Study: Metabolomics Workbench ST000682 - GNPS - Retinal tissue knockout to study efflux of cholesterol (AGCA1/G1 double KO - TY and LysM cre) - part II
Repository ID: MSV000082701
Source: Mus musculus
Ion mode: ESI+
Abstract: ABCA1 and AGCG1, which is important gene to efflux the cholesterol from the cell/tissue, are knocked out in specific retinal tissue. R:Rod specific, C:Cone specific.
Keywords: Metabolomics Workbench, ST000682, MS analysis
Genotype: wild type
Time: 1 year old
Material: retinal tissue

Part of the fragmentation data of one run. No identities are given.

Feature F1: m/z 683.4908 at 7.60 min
311.2946 185
497.2657 47
498.2743 51
553.3351 72
554.3369 83
609.3996 44
610.4037 137
666.4695 999
666.6354 581
683.4844 62

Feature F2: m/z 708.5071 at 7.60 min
313.2725 23
315.2823 22
554.3372 29
565.5563 999
567.5609 79
610.3972 40
663.4570 44
666.4692 296
666.6429 134
683.4818 30
701.4122 108
701.5805 35
706.5753 752
708.5151 146

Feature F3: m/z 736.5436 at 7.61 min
74.0982 70
184.0722 58
495.2734 32
497.2673 21
553.3383 21
554.3344 22
565.5537 999
566.5616 43
567.5628 169
607.3940 57
610.3965 49
663.4537 87
666.4721 345
666.6361 103
666.6719 31
667.2372 33
683.5138 21
701.4086 69
701.5618 20
706.5762 779
708.2585 22
708.5168 276
708.5820 78

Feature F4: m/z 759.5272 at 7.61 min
97.0781 24
184.0724 140
185.0743 27
551.3314 24
565.5573 579
567.5702 107
607.3922 42
610.4083 39
663.4305 21
663.4627 33
666.4709 211
666.6278 29
666.6507 33
683.4917 33
701.4075 32
701.4377 24
701.5837 31
706.5771 504
708.2479 21
708.4854 27
708.5217 126
708.5853 57
708.6161 27
708.6476 23
736.5547 999
759.5287 88

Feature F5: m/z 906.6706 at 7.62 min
184.0722 130
651.5355 226
652.6013 161
776.5927 320
792.5537 156
813.6298 37
813.6837 189
835.5954 96
835.6683 999
848.6132 283
866.5619 21
866.6634 827
906.6752 132

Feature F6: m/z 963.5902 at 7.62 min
184.0719 43
651.5339 478
652.6018 125
685.4371 376
776.5943 199
792.5563 302
813.6078 22
813.6860 205
835.6627 999
848.6188 338
866.6612 746
906.5510 24
906.6691 73
906.7204 39
963.5875 283

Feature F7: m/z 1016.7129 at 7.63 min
184.0710 113
301.1416 47
651.5375 338
652.5983 79
685.4363 688
776.5840 145
776.6221 55
792.5566 217
813.6843 120
835.5903 48
835.6619 730
848.6215 272
866.6639 637
906.6085 32
906.6727 73
906.7565 47
963.5860 312
963.6549 15
963.7256 116
963.7897 15
1016.7162 999

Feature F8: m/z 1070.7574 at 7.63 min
184.0736 124
651.5328 168
652.5816 26
652.6124 20
663.4570 195
680.4940 71
685.4346 383
776.5984 61
792.5516 139
813.6794 70
835.5746 22
835.6677 444
848.6194 178
866.6663 346
906.6500 34
906.7499 24
963.5836 227
963.7245 76
1016.7164 999
1070.7714 30

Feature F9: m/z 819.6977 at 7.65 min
184.0731 114
607.5701 36
627.5339 33
629.5488 108
750.5781 45
753.5453 167
761.5912 23
790.6365 96
809.6497 186
812.6171 999

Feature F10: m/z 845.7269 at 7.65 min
184.0732 222
185.0771 28
607.5689 21
627.5328 21
629.5510 62
750.5731 30
753.5402 136
761.5768 28
761.6022 23
787.6690 109
789.6198 50
790.6332 81
809.6474 162
812.6186 918
819.5433 27
819.6740 999

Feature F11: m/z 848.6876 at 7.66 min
184.0733 149
651.5344 298
753.5403 32
787.6722 65
789.6234 38
790.6338 999
792.5556 204
809.6525 38
812.6136 245
819.6678 289
845.6880 88

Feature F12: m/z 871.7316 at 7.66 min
184.0728 124
651.5329 308
790.6349 999
792.5544 178
812.6189 73
813.6850 147
819.6688 66
845.6841 23
848.5416 35
848.6040 119
848.6605 416

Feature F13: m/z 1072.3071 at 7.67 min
184.0727 82
355.0698 27
371.0988 48
429.0894 24
445.1242 21
651.5372 231
665.4600 24
790.6275 999
792.5506 142
812.6085 61
813.6832 409
815.5557 22
815.6513 20
819.6868 53
845.6859 24
848.5273 25
848.6425 494
871.6483 335
871.7808 23
1072.3059 206

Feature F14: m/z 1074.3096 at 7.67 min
354.2782 50
355.0697 133
371.1004 86
429.0941 79
445.1225 98
623.4934 42
651.5320 238
665.4582 38
790.6334 999
792.5489 118
812.6111 47
813.6194 35
813.6843 435
815.5314 43
819.6617 40
848.5545 37
848.5980 93
848.6666 406
871.5660 66
871.6282 200
871.7111 141
871.7601 59
1072.3132 514
1072.6206 87
1072.6854 48
1072.7385 68
1072.7969 40
1074.3114 271

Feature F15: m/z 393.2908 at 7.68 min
57.0758 90
58.0805 26
59.0681 26
71.0879 169
72.0881 46
121.0315 60
149.0230 999
150.0264 968
151.0302 708
167.0355 204
168.0370 173
169.0365 168
281.1751 141

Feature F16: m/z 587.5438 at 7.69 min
149.0261 80
150.0258 35
151.0270 32
250.2529 66
252.2759 40
264.2677 669
278.2920 34
281.2936 90
282.2808 281
292.3031 92
299.3069 74
301.1389 342
302.1449 419
309.3223 39
310.3113 249
327.3340 56
393.2638 40
393.3017 92
544.5500 109
552.5296 35
562.5560 999
562.6074 31
565.5709 825
565.6205 34
580.2971 79
580.4893 33
580.5524 578
580.5945 30

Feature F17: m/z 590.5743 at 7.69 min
133.0852 52
195.1220 261
250.2538 71
264.2696 373
281.2988 55
282.2824 190
292.2987 63
299.3081 48
301.1415 217
302.1436 259
309.3291 68
310.3072 143
327.3365 64
393.2931 68
544.5563 63
552.5250 34
562.5587 846
563.7585 35
565.5698 736
569.5760 37
580.2933 101
580.5245 84
580.5568 232
580.5904 54
587.3362 52
587.4978 59
587.5510 999
590.5771 473

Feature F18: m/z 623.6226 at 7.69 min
59.0628 99
195.1215 84
264.2674 85
282.2739 50
292.2997 29
301.1441 68
302.1413 60
310.3101 34
383.3246 26
562.5579 264
565.5473 40
565.5744 169
573.4192 22
580.3098 54
580.5159 31
580.5427 67
580.5651 24
580.5920 39
587.5479 295
590.4052 31
590.4508 20
590.5090 68
590.5662 417
602.3409 27
602.4487 40
602.5481 999
623.6262 305

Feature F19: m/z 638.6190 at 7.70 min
59.0629 51
271.2420 51
289.2523 175
313.2756 761
314.2782 49
315.2819 35
337.2762 31
339.2862 37
363.2893 728
364.2956 50
365.3002 32
562.5663 59
565.5610 35
580.5587 22
587.5524 75
590.5273 48
590.5753 64
601.5202 860
602.5502 223
603.5229 60
619.5301 449
621.3152 44
621.5245 30
621.5482 44
623.6233 108
636.5556 999

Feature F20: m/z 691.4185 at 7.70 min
271.2439 35
289.2571 98
301.1413 410
313.2740 411
314.2750 49
315.2829 51
337.2757 34
363.2894 448
364.2928 79
365.2903 53
413.2679 999
562.5463 40
565.5762 39
580.5462 49
587.5684 33
590.5837 36
601.5214 538
602.5442 118
603.5324 142
619.5302 343
621.3079 56
621.5256 61
621.5593 32
623.6104 33
636.5568 817
638.5638 121
638.6136 265
691.4227 287

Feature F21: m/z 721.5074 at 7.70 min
59.0626 87
283.2603 7
289.2523 12
301.1429 96
313.2737 52
314.2778 9
315.2799 6
363.2889 49
364.2944 10
413.2668 296
580.5396 63
580.5864 7
587.5651 6
590.5647 15
601.5220 95
602.5573 19
603.5336 24
606.5422 8
619.5335 55
621.3168 11
621.5389 12
623.5048 7
636.5594 110
638.5964 74
691.4172 63
691.5282 217
691.6381 24
721.5068 999

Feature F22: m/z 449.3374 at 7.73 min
59.0632 759
301.1410 238
366.2641 117
413.2680 999
449.3394 236

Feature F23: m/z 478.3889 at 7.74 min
88.1131 999
301.1424 142
366.2674 69
413.2660 821
449.3400 320
478.3899 242

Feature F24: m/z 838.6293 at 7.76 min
146.9806 11
184.0724 11
341.3061 7
365.3059 44
392.2939 21
579.5325 6
615.5753 22
627.5388 38
633.5756 12
641.5147 35
653.5481 40
655.5602 59
660.5642 16
665.5127 83
683.5996 96
697.4885 7
756.5842 215
768.5612 23
779.5576 86
780.5877 5
824.5416 23
824.6212 184
838.6326 999

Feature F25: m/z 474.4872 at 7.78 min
59.0636 54
107.0715 99
149.0235 999
195.1228 81
205.0831 69
279.1696 28
380.2819 178
380.3561 36
414.2788 23
474.4898 79

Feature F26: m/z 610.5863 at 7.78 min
59.0627 57
264.2665 157
282.2816 63
301.1402 999
473.2675 37
474.5057 21
534.5234 136
552.5213 238
552.5747 20
552.6343 33
579.2950 111
579.5365 235
610.5880 117

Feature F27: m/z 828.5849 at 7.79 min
184.0732 25
392.2936 54
415.3206 128
607.5685 74
665.5843 52
748.5982 69
770.5624 25
770.5960 22
806.5448 29
806.6409 999
828.5883 184

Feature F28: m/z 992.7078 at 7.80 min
184.0730 106
309.2801 21
392.2926 13
415.3197 41
607.5676 38
665.5944 28
748.5934 41
770.5696 18
785.5448 18
806.5579 31
806.6378 504
828.5900 192
828.6889 95
992.7136 999

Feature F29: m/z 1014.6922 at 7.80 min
184.0727 105
806.6360 277
828.5875 99
828.6873 45
992.7191 999
1014.6927 191

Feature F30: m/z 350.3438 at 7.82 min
123.0346 29
149.0234 999
150.0274 493
151.0283 796
198.1287 28
205.0856 31
207.0894 114
281.1703 98
350.3413 160

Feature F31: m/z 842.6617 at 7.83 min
184.0741 126
313.2740 28
551.5039 55
591.4967 638
627.5366 25
633.5842 999
662.5692 37
774.6055 687
842.6688 654

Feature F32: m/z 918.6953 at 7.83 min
184.0731 259
551.5125 38
591.4965 448
633.5819 731
657.5692 22
662.5746 20
766.6732 20
774.6030 577
842.5723 25
842.6682 999
842.7728 21
918.7073 637

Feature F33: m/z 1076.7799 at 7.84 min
184.0735 48
857.6456 57
981.6393 70
1018.7268 999
1040.7128 176
1076.7820 409

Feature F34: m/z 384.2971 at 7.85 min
59.0519 655
59.0630 368
59.0689 92
175.1257 79
302.1528 871
367.2714 689
384.2984 999

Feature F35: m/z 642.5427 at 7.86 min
265.2539 27
293.2281 22
311.2400 70
313.2748 408
339.2911 445
385.2764 102
577.5184 999
595.5404 42
609.5312 24
612.5587 343
627.5424 299
627.5975 21
642.5334 62

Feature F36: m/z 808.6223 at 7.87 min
184.0757 29
264.2686 112
309.2793 198
313.2736 50
339.2908 58
385.2722 38
577.5179 220
586.5928 45
601.5250 31
604.6033 149
612.5609 103
627.5326 50
627.5594 26
642.5330 53
643.6057 63
667.6066 148
725.5110 50
766.6584 309
784.6330 999
808.6242 448

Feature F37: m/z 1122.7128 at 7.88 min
413.2684 27
591.4938 30
833.7110 544
869.6804 47
981.7612 27
997.6088 141
1015.6926 20
1040.7119 88
1056.6880 999
1122.7152 144

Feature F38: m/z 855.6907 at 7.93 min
184.0730 151
219.1742 155
658.5300 26
660.6001 44
672.6317 58
691.5268 992
727.6011 179
756.5083 72
796.6208 84
798.5527 26
799.5505 315
801.5619 351
801.6859 885
855.6923 999

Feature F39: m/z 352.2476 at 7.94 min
59.0594 73
74.0981 999
127.0846 23
352.2482 127

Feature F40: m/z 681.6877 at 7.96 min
88.1131 82
361.2743 27
495.2612 28
496.2725 62
552.3338 82
576.5767 60
577.5236 57
577.5784 161
594.5829 26
608.3961 145
618.5135 985
633.4897 153
633.5200 45
633.5598 23
653.5546 200
653.6381 999
664.4560 627
681.6815 243

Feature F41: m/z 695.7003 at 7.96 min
495.2606 30
496.2696 74
551.3260 27
552.3312 100
576.5724 33
577.5204 28
577.5745 54
580.5385 999
608.3962 150
618.5185 281
618.5754 30
633.4847 69
633.5623 20
653.6396 475
664.4601 468
681.4897 76
681.6099 26
681.6880 215

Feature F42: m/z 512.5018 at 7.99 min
133.0876 84
149.0271 70
167.9873 24
256.2542 33
327.1926 45
363.1831 44
419.2371 80
429.2265 95
429.2602 24
429.3010 118
429.3741 258
464.3116 30
464.3379 59
464.3667 69
475.2925 110
478.2283 105
478.3894 999
478.4656 50
478.4962 55
492.2856 41
492.3419 76
492.4107 240
492.4516 51
492.5142 76
492.5471 30
495.3986 81
495.4929 71
512.4989 162

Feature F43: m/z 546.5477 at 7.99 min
89.0617 59
133.0866 38
151.0963 448
165.0886 36
217.1859 56
256.2631 157
327.1969 88
429.2353 231
429.3125 88
429.3790 68
464.3222 51
464.3673 61
464.4135 51
464.4278 41
478.3894 999
478.4395 134
478.4857 72
492.3153 68
492.4034 110
492.4192 73
492.4657 52
495.4893 115
512.3309 149
512.3656 43
512.4102 147
512.4604 53
512.5024 391
512.5541 43

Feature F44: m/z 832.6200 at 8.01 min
385.2722 38
667.5309 999
703.5957 195
776.5574 93
832.6199 232

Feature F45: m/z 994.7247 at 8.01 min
184.0728 123
385.2714 15
392.2934 8
635.5549 8
667.5281 238
703.6024 47
776.5583 41
832.6191 118
970.7286 294
994.7308 999

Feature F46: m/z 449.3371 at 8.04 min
59.0630 307
121.0290 21
149.0234 999
167.0343 68
279.1610 54
301.1433 28
391.2852 181
449.3430 105

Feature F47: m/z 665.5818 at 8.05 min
250.2529 36
262.2533 423
264.2678 110
280.2649 66
287.2372 32
288.2398 24
341.3053 68
342.3087 81
343.3118 56
344.3128 24
598.5908 31
610.5981 105
628.6058 999
630.5483 50
643.5434 149
645.5463 205
646.5413 215
646.6029 278
648.5542 74
665.5820 211

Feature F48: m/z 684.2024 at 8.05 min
221.0839 15
225.0406 24
239.0960 41
262.2514 26
285.0070 12
295.1049 12
299.0614 25
341.0172 20
341.3040 13
342.3101 22
343.3120 18
344.3136 11
355.0693 101
359.0273 137
418.9927 11
429.0888 245
489.0651 11
610.5914 25
628.6042 226
630.5536 31
643.5549 23
645.5493 53
646.5494 53
646.6060 51
648.5596 38
665.4637 20
665.5839 72
684.2032 999

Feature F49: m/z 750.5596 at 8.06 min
88.1123 90
225.0463 26
239.0944 51
285.0093 22
299.0610 38
355.0729 116
359.0278 232
429.0853 362
628.6035 168
645.5500 41
646.5463 46
646.6106 20
665.5843 57
668.5281 29
683.4955 514
684.2052 999
684.5067 255
684.5909 32
750.5601 639

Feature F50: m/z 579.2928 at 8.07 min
256.2617 108
283.2637 34
284.2938 23
301.1418 999
311.2942 104
540.5376 895
579.2914 118

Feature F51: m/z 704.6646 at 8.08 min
59.0626 143
580.5367 29
642.5823 227
668.5356 999
668.5924 767
678.4771 41
678.5634 26
678.6544 294
704.6660 567
